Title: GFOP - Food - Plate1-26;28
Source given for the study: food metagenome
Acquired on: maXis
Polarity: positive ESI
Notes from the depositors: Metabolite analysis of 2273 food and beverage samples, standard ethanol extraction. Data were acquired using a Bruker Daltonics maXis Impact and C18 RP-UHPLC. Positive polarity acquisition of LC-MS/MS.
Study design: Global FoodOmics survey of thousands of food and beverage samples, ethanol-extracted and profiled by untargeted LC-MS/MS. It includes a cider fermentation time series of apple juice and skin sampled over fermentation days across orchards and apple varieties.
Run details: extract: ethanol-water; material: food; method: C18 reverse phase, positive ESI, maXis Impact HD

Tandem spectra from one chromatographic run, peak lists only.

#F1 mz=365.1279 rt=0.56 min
strong (>30%): 262.0659 125.0171 244.0551 321.1374 120.0439 168.0121
medium (5-30%): 263.0675 137.0478 120.0799 138.0542 126.0227 245.0554 229.0866 216.0617 127.0323 322.1370 264.0607 127.0173

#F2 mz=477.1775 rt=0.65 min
strong (>30%): 276.0748 294.0853 197.0423
medium (5-30%): 258.0678 477.1785 242.1016 220.1185 459.1703 218.0694 236.0824 182.0365 277.0724 242.1554 257.0681 146.0157 295.0900

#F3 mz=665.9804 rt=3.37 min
strong (>30%): 622.0271
medium (5-30%): 231.0969 623.0334 129.1032 665.9807 200.1047 653.8015
weak (<5%): 271.1433 84.0835 232.0978 540.0012 227.0706 624.0291 326.0617 326.1831 226.1249 644.8013

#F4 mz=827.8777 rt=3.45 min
strong (>30%): 827.8765
medium (5-30%): 129.1028 84.0816 244.1324 644.8080 682.3066 753.3533 653.8162 717.8301 705.8423 654.3061 703.8306 739.8574 739.3647
weak (<5%): 754.3604 271.1354 645.3053 744.3370

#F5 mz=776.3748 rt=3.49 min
strong (>30%): 776.3719
medium (5-30%): 129.1034 653.8086 654.3004 244.1297 645.2955 744.3356 682.3130 245.0778 657.2785 767.8625 317.1855 703.8340 84.0699 683.3248 644.7980

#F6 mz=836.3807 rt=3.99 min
strong (>30%): 251.1066 191.0860 143.0820 189.0876 150.0583 575.7607 338.1393 836.3792
medium (5-30%): 302.1182 86.0984 818.8738 233.0965 566.7490 219.0793 667.8159 161.0936 752.8487 391.1256

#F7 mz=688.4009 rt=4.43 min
strong (>30%): 185.0993 688.4003 644.4070 230.0968
medium (5-30%): 645.4125 630.3554 186.1059 626.3967 670.3889 229.0890 586.3669 183.1502 646.4058
weak (<5%): 187.1000 505.2701 631.3550 127.0341 671.3912

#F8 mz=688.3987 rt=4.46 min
strong (>30%): 185.0987 230.0974 644.4106
medium (5-30%): 688.3983 186.1049 645.4122 229.0912 187.1082 671.4059 670.3776 631.3714 626.3962 632.3622 642.4016 646.4057
weak (<5%): 630.3555 630.3901

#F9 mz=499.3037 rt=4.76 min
strong (>30%): 499.3034
medium (5-30%): 497.2857 481.2907 482.3042 484.3163

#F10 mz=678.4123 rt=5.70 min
strong (>30%): 185.0996 631.4327 675.4214 186.1041
medium (5-30%): 632.4366 676.4191 230.0943 187.0962 229.0879 613.4235 232.0974 231.0931 614.4169 183.1511 127.0306 674.4196
weak (<5%): 630.4352 657.4132

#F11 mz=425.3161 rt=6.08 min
strong (>30%): 425.3180
medium (5-30%): 327.2083 212.1340 187.1233 277.1417
weak (<5%): 227.1547 199.1259 213.1365 328.2162 423.1960 225.1424

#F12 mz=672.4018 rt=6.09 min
strong (>30%): 185.0992 628.4159
medium (5-30%): 672.4025 629.4203 230.0987 186.1055 229.0865 187.0950 610.4029 630.4133
weak (<5%): 185.0607

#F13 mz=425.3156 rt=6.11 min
strong (>30%): 425.3174
medium (5-30%): 327.2085 277.1382 187.1236 227.1544 212.1281
weak (<5%): 328.2108 213.1367 423.2007

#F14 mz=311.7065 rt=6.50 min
strong (>30%): 185.0987 126.0244 127.0330 251.1800 170.0742
medium (5-30%): 209.1339 186.1050 229.0876 181.1012 195.1194 196.1246 252.1816 235.1486 156.0943 197.1315 183.1188 249.1669 157.1012

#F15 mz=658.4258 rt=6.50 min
strong (>30%): 230.0965 186.1070 578.4127
medium (5-30%): 614.4382 185.0993 579.4135 622.4021 231.0997 615.4383 127.0320 580.4200 560.4024 623.4071
weak (<5%): 232.0964 658.4290 187.0988 616.4362 596.4291

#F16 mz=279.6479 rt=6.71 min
strong (>30%): 184.0729 124.9996 240.0992
medium (5-30%): 180.9576 216.9780 154.9435 86.0973 104.1098 98.9849 198.9716 136.9321 181.0271 110.9749 166.0648 162.9507 172.9510 130.9955 147.0457

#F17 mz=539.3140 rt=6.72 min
strong (>30%): 146.9822 483.2486 337.2758
medium (5-30%): 484.2559 338.2747 359.2573 95.0864 240.1026 337.2134
weak (<5%): 176.9959 485.2578 164.9939 360.2576 186.1108

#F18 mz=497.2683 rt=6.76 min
strong (>30%): 457.2337
medium (5-30%): 337.2729 473.1989 195.0029 439.2213 458.2412 120.9660 474.2031
weak (<5%): 377.2668 457.1685 338.2816 455.1919 146.0014 377.2234

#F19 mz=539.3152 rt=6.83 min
strong (>30%): 483.2488 104.1074
medium (5-30%): 484.2542 146.9834 337.2722 539.3190
weak (<5%): 86.0978 337.2035 338.2761 499.2176 509.7895

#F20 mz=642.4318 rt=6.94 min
strong (>30%): 230.0965 186.1061
medium (5-30%): 598.4396 127.0341 231.0973 185.0999 187.1099 232.0924 599.4443
weak (<5%): 377.3200 442.2616 548.3405 188.1015 389.7792 455.7903 378.3238

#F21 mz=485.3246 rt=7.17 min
strong (>30%): 229.0822 186.0768
medium (5-30%): 414.3211 485.3176 442.3151 211.0705 424.3087 230.0852 168.0643 114.0561 174.0805 425.3073 443.3286 185.0936 415.3228 187.0831

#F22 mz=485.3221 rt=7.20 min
strong (>30%): 229.0823 186.0760
medium (5-30%): 485.3271 414.3265 185.0934 230.0880 168.0654 442.3208 211.0732 158.0809 423.3267 184.0679 265.2516
weak (<5%): 424.3038 443.3185 411.3169 174.0764 396.3081

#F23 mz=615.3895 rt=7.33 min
strong (>30%): 615.3867
medium (5-30%): 613.3715 378.3215
weak (<5%): 540.0041

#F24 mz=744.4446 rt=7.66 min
strong (>30%): 249.1492 585.4150 603.4256 586.4183 337.2746 267.1592
medium (5-30%): 323.1860 604.4297 137.0596 250.1522 221.1540 203.1435 268.1639 587.4239 324.1853 338.2768 744.4455 726.4283

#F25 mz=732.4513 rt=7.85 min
strong (>30%): 591.4272 592.4319
medium (5-30%): 139.1136 184.0728 593.4310 255.1583 263.2390
weak (<5%): 306.2767 337.2798 329.1994 95.0859 237.1452 121.1040 167.1072 330.2001 592.3552 185.1166 203.1277

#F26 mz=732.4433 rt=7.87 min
strong (>30%): 591.4272 592.4302
medium (5-30%): 255.1602 593.4323 139.1109 167.1094
weak (<5%): 184.0749 121.1032 263.2442 732.4484 203.1296 133.1003 185.1164 337.2746 306.2809 213.1505 329.1987 151.1511

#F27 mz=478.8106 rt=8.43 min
strong (>30%): 355.2258
medium (5-30%): 356.2275 453.3529 184.0749 386.3129 337.2698

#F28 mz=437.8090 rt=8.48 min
strong (>30%): 367.2970 365.2949 367.8025 351.2776 337.2652 268.2634 435.3372
medium (5-30%): 241.1716 337.2306 142.1131 366.3006 225.2234 352.2824 187.1240 212.1296 338.2697 355.2427 283.2189

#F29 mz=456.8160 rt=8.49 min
strong (>30%): 453.3490 454.3518 386.3061
medium (5-30%): 365.2960 337.2658 351.2806 386.8077 435.3372 187.1227 306.2795 355.2366 255.1889 366.2963 387.3083 212.1325 213.1392 227.1544 339.2800

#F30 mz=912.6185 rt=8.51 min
strong (>30%): 912.6199
medium (5-30%): 435.3379 789.6115 790.6155
weak (<5%): 556.3395 771.6033 436.3388 589.3412 772.6121 178.0097 338.0768 870.5926 184.0745 851.5752 869.5589 590.3472 773.6127 557.3392

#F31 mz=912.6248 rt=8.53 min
strong (>30%): 912.6240
medium (5-30%): 435.3362 789.6128 790.6120
weak (<5%): 436.3436 589.3466 771.6009 556.3394 338.0754 869.5751 851.5729 791.6064 184.0721 772.5873 481.3012 870.5681 379.3344

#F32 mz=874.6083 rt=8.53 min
strong (>30%): 874.6061 184.0745
medium (5-30%): 872.7069 751.5923 435.3373 752.6022 185.0762 436.3383 831.5521
weak (<5%): 687.6434 590.3475

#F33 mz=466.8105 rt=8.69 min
strong (>30%): 453.3475 374.3087 454.3509
medium (5-30%): 365.2971 374.8091 337.2618 351.2773 435.3380 326.2698 375.3119 297.2349 227.1549 255.1977 436.3370 366.3005 339.2824 355.2334 142.1153

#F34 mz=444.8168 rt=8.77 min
strong (>30%): 374.3061 365.2975 337.2666 374.8094 351.2814 282.2811 435.3387
medium (5-30%): 255.1879 142.1116 212.1336 187.1235 337.2296 227.1537 339.2776 352.2826 436.3456 338.2677 355.2408

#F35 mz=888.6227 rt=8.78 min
strong (>30%): 888.6223
medium (5-30%): 765.6138 435.3383 766.6174
weak (<5%): 747.6015 589.3386 748.6072 436.3368 827.5711 767.6217 845.5829 846.5828 871.6672 590.3486 727.6198 283.0155 709.6159 847.5930

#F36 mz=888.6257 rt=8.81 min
strong (>30%): 888.6231
medium (5-30%): 435.3376 765.6160 747.6011 766.6176
weak (<5%): 436.3401 589.3412 748.6116 845.5807 827.5697 767.6198 846.5756 590.3410 828.5781 437.3440 283.0220

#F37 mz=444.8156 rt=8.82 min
strong (>30%): 374.3063 365.2962 351.2800 337.2645 282.2809 374.8081 435.3382
medium (5-30%): 187.1230 339.2803 227.1536 355.2376 142.1130 212.1313 366.3006 255.1920 353.2947 352.2838 375.3088

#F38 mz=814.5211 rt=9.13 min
strong (>30%): 546.4154 521.3828 184.0746 575.4318 547.4191
medium (5-30%): 644.3939 522.3878 142.1225 210.1501 576.4362 382.1626 673.5018 661.4802 503.3722 802.5040 523.3893 645.3998 337.2720

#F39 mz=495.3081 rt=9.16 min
strong (>30%): 495.3082
medium (5-30%): 355.2236 185.0998 229.0901
weak (<5%): 356.2334

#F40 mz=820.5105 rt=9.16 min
strong (>30%): 802.5000 661.4816 803.5024 164.0096 662.4840 759.4572
medium (5-30%): 184.0748 639.4988 120.9670 760.4630 804.5067 359.2580 640.5013 663.4856 303.2325 679.4948
weak (<5%): 680.4938 439.2196

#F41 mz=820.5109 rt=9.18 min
strong (>30%): 661.4823 802.4998 164.0099 803.5049 662.4855 184.0741 759.4556
medium (5-30%): 639.4986 760.4624 120.9661 359.2608 804.5087 303.2325 640.5024 663.4886 679.4953 439.2229
weak (<5%): 761.4564

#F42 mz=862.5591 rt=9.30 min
strong (>30%): 679.4912 862.5580 803.4824 680.4969
medium (5-30%): 804.4833 661.4879 184.0734 681.4987 662.4872 605.5553 805.4877 146.9819 359.2546 86.0929
weak (<5%): 606.5497 860.5775

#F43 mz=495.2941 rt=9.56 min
strong (>30%): 185.0983 229.0886 186.1052 126.0255
medium (5-30%): 170.0750 230.0938 127.0298 482.2693 170.0135 442.2053 368.1651 340.1653 187.0971 270.1888 288.1888 152.0067 298.2497 328.1651

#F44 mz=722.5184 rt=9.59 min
strong (>30%): 722.5193

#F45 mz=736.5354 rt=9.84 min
strong (>30%): 736.5341
weak (<5%): 184.0735 733.5355

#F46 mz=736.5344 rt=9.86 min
strong (>30%): 736.5341

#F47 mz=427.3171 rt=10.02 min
strong (>30%): 427.3168
medium (5-30%): 165.0923
weak (<5%): 121.1036 149.0947 177.0901 347.6949 205.1249

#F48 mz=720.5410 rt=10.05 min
strong (>30%): 720.5401
weak (<5%): 282.2794 339.2915 577.5159 578.5208 717.5410 340.2923

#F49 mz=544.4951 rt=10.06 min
strong (>30%): 282.2816 526.4838 300.2881 264.2680
medium (5-30%): 527.4885 265.2539 508.4726 283.2834 252.2719 509.4698 528.4936 268.2679 286.2438 254.2855 301.2891 244.2318 427.3169 270.2742

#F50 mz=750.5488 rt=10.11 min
strong (>30%): 750.5499

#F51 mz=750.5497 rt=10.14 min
strong (>30%): 750.5501
weak (<5%): 496.3257

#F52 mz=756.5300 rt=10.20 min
strong (>30%): 753.5600 752.5522 276.2687
medium (5-30%): 184.0733 571.4680 754.5610 414.2204 272.2616 572.4717 619.4697 530.4916 355.1999 259.2425 548.4865 426.2188 710.5601 277.2201 717.4428

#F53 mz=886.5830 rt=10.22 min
strong (>30%): 599.5044 600.5072
medium (5-30%): 601.5122 750.5470 172.0969 263.2388 868.5739
weak (<5%): 751.5513 270.0700 869.5747 886.5762 252.0672 832.5502 234.0523 147.1217 123.1176

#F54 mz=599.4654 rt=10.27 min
strong (>30%): 599.4677
medium (5-30%): 319.2267 597.4494
weak (<5%): 317.2090 321.2400

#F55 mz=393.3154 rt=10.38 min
strong (>30%): 268.1826 393.3157
medium (5-30%): 253.1579 269.1868 267.1778 241.1591 183.1175 225.1611 173.0958 197.1343 224.1556 211.1450 227.1440 214.1338
weak (<5%): 69.0716 254.1610 215.1413 209.1339

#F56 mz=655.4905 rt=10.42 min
strong (>30%): 303.2327 655.4887
medium (5-30%): 337.2725 304.2347 179.1424 377.2665 395.2831 339.2875 263.2366 305.2510 275.2383 109.1020 319.2238 353.2700 338.2794
weak (<5%): 205.1583 261.2254 119.0829

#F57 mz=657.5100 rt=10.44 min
strong (>30%): 303.2328 657.5090
medium (5-30%): 337.2742 655.4899 377.2693 304.2362 179.1451 305.2464 275.2375 338.2789
weak (<5%): 321.2428 95.0866 175.1479 378.2734 395.2759 249.1926 205.1575 163.1484

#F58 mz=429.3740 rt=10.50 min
strong (>30%): 165.0902

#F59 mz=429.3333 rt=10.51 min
strong (>30%): 429.3321
medium (5-30%): 165.0914 191.1051 166.0946 163.1143
weak (<5%): 177.0941 205.1257 219.1360 149.0978

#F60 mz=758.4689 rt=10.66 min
strong (>30%): 758.4700
medium (5-30%): 184.0745 276.2698 439.2225 594.5095 558.5190 504.2491 478.2366
weak (<5%): 573.4873 259.2424 615.4962 559.5256 277.2698 738.5837 167.9781 185.9906 616.5000 576.5511

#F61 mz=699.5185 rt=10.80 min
strong (>30%): 699.5134 681.5062
medium (5-30%): 343.2256 682.5154 697.5003 683.5199 344.2296

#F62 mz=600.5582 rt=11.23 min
strong (>30%): 282.2781 582.5463 300.2913 264.2700 598.5173
medium (5-30%): 283.2845 583.5510 265.2582 564.5353 301.2948 600.5497 252.2717 565.5340 584.5602 123.1167 546.5222 597.3141
weak (<5%): 598.4457

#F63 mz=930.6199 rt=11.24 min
strong (>30%): 762.5039 930.6155 763.5090 164.0096 719.4588
medium (5-30%): 621.4868 720.4731 599.5095 120.9666 622.4865 764.5165
weak (<5%): 721.4632 784.4922 765.5042 87.0483 762.4087 533.3264 884.4186

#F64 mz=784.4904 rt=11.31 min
strong (>30%): 784.4877 641.5152 642.5190 305.2481
medium (5-30%): 361.2751 599.5037 504.2472 439.2242 600.5096 337.2767 306.2528 643.5203 325.2129 362.2789 167.9801
weak (<5%): 306.2813 185.9914 263.2374

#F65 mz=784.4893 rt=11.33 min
strong (>30%): 784.4877 641.5157 642.5173
medium (5-30%): 305.2479 361.2749 599.5051 504.2486 439.2246 600.5068 325.2132 643.5216 263.2375 337.2751 362.2792 167.9805
weak (<5%): 306.2771 379.2851 185.9903

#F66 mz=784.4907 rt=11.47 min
strong (>30%): 784.4870 641.5140
medium (5-30%): 599.5040 642.5156 305.2480 361.2760 600.5085 439.2245 504.2464 325.2142
weak (<5%): 167.9804 337.2748 185.9902 643.5187 306.2555 362.2771 505.2518 741.4507

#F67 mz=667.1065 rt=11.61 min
strong (>30%): 667.1061
medium (5-30%): 651.4333 606.5488 651.7673 652.1119

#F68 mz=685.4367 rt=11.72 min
strong (>30%): 685.4371

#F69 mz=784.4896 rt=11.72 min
strong (>30%): 784.4874
medium (5-30%): 641.5184 599.5033 642.5162 600.5040 305.2492 504.2493 124.0883 325.2105 439.2220 361.2771
weak (<5%): 643.5209 337.2753 167.9804 505.2539 185.9895 741.4420 350.2740

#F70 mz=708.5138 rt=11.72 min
strong (>30%): 607.3925 551.3304 663.4545 495.2680 608.3969 664.4586 552.3344
medium (5-30%): 496.2722 439.2057 609.3989 665.4631 553.3369
weak (<5%): 708.5137 497.2688 440.2087 551.2313

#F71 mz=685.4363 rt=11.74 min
strong (>30%): 685.4363

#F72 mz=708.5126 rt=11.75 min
strong (>30%): 607.3917 663.4542 551.3292 495.2681 664.4586 608.3954 552.3318
medium (5-30%): 496.2707 609.3989 665.4619 439.2062 553.3396
weak (<5%): 497.2788 610.4010

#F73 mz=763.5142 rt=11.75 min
strong (>30%): 101.0717 164.0091 621.4863 719.4631 599.5042 763.5099
medium (5-30%): 120.9667 622.4893 720.4678 600.5057 439.2219 623.4924 263.2396 721.4688 102.0741 182.0196
weak (<5%): 145.9972 601.5071

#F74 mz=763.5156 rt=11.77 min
strong (>30%): 101.0717 164.0087 621.4872 599.5059 719.4641 120.9666 763.5093
medium (5-30%): 622.4866 600.5051 720.4659 439.2235 623.4918 145.9980 263.2377 721.4706
weak (<5%): 102.0768 601.5097 639.4976
